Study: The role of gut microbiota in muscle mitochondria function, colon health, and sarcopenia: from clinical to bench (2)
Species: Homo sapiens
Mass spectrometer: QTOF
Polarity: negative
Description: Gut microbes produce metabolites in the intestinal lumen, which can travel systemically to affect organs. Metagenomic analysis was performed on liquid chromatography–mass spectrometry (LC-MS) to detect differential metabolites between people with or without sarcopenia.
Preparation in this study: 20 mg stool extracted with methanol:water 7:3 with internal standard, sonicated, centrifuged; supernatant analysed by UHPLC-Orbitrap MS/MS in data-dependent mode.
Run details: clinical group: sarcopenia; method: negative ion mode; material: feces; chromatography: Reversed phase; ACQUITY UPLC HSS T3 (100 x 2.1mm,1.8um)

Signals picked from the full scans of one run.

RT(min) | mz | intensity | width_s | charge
1.51 | 252.147 | 9.3e2 | 6 | -
1.51 | 514.892 | 3.0e2 | 3 | -
1.52 | 185.875 | 2.8e2 | 6 | -
1.53 | 241.901 | 3.7e2 | 4 | -
1.53 | 359.156 | 2.6e2 | 2 | -
1.54 | 295.983 | 7.0e2 | 2 | -
1.54 | 219.881 | 5.8e2 | 5 | -
1.54 | 197.903 | 4.8e2 | 16 | -
1.54 | 182.897 | 4.7e2 | 5 | -
1.54 | 197.920 | 3.8e2 | 3 | -
1.54 | 251.863 | 1.6e3 | 5 | -
1.54 | 239.931 | 1.6e3 | 5 | -
1.54 | 200.863 | 1.2e3 | 5 | -
1.54 | 271.939 | 9.8e2 | 3 | -
1.54 | 263.976 | 9.3e2 | 4 | -
1.54 | 331.960 | 7.4e2 | 4 | -
1.54 | 255.858 | 6.0e2 | 6 | -
1.55 | 211.072 | 9.5e2 | 5 | -
1.55 | 202.860 | 7.7e2 | 6 | -
1.55 | 399.151 | 7.3e2 | 7 | -
1.55 | 307.915 | 6.2e2 | 4 | -
1.55 | 309.912 | 5.2e2 | 3 | -
1.55 | 273.937 | 4.1e2 | 3 | -
1.55 | 299.952 | 3.7e2 | 4 | -
1.55 | 242.905 | 3.6e2 | 2 | -
1.56 | 217.003 | 1.5e3 | 46 | -
1.56 | 275.907 | 9.0e2 | 5 | -
1.56 | 277.904 | 6.7e2 | 5 | -
1.56 | 241.928 | 6.2e2 | 6 | -
1.56 | 166.866 | 4.0e2 | 9 | -
1.56 | 308.907 | 3.1e2 | 3 | -
1.56 | 278.882 | 2.8e2 | 3 | -
1.57 | 194.928 | 9.4e2 | 31 | -
1.57 | 108.046 | 9.0e2 | 9 | -
1.57 | 306.910 | 5.2e2 | 8 | -
1.57 | 283.068 | 4.9e2 | 6 | -
1.57 | 195.933 | 4.5e2 | 20 | -
1.57 | 188.093 | 3.7e2 | 5 | -
1.58 | 232.975 | 4.0e2 | 18 | -
1.59 | 189.040 | 2.6e2 | 3 | -
